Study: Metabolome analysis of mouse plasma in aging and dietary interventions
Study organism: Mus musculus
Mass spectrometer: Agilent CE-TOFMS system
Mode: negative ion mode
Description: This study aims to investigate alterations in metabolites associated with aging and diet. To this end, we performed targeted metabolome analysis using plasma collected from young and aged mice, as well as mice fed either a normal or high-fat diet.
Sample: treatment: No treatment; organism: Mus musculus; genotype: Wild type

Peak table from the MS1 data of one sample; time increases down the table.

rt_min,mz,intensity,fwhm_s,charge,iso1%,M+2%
22.32,60.837,2.8e3,5,-,-,-
22.33,61.091,3.4e3,5,-,-,-
22.33,121.741,1.7e3,6,-,-,-
22.33,155.000,1.6e3,9,-,-,-
22.34,118.819,1.8e3,5,-,-,-
22.36,118.193,2.2e3,9,-,-,-
22.39,58.661,4.3e3,5,-,-,-
22.40,59.887,8.8e3,10,-,-,-
22.41,92.134,8.0e3,6,-,-,-
22.41,60.909,2.8e3,6,-,-,-
22.41,61.830,1.5e3,10,-,-,-
22.42,118.377,2.2e3,7,-,-,-
22.43,75.980,2.1e3,130,-,-,-
22.44,123.986,1.8e3,5,-,-,-
22.45,92.275,3.0e3,6,-,-,-
22.45,682.012,2.0e3,5,-,-,-
22.46,60.167,7.3e3,21,-,-,-
22.46,61.720,1.7e3,5,-,-,-
22.46,61.857,1.5e3,6,-,-,-
22.48,60.429,4.5e3,4,-,-,-
22.49,118.465,2.1e3,8,-,-,-
22.49,61.519,1.8e3,7,-,-,-
22.49,696.025,1.4e3,8,-,-,-
22.50,58.839,4.6e3,4,-,-,-
22.50,61.109,2.8e3,6,-,-,-
22.51,58.723,4.2e3,3,-,-,-
22.52,120.243,6.6e3,5,-,-,-
22.52,60.696,3.5e3,7,-,-,-
22.52,92.315,2.5e3,11,-,-,-
22.53,60.366,5.0e3,10,-,-,-
22.55,77.997,2.7e3,9,-,-,-
22.58,77.994,2.9e3,267,-,-,-
22.58,123.990,1.9e3,11,-,-,-
22.58,118.832,1.8e3,4,-,-,-
22.58,61.857,1.5e3,11,-,-,-
22.59,60.185,7.3e3,108,-,-,-
22.59,60.610,3.7e3,5,-,-,-
22.60,92.148,8.0e3,9,-,-,-
22.60,62.033,2.4e3,7,-,-,-
22.60,121.805,1.5e3,4,-,-,-
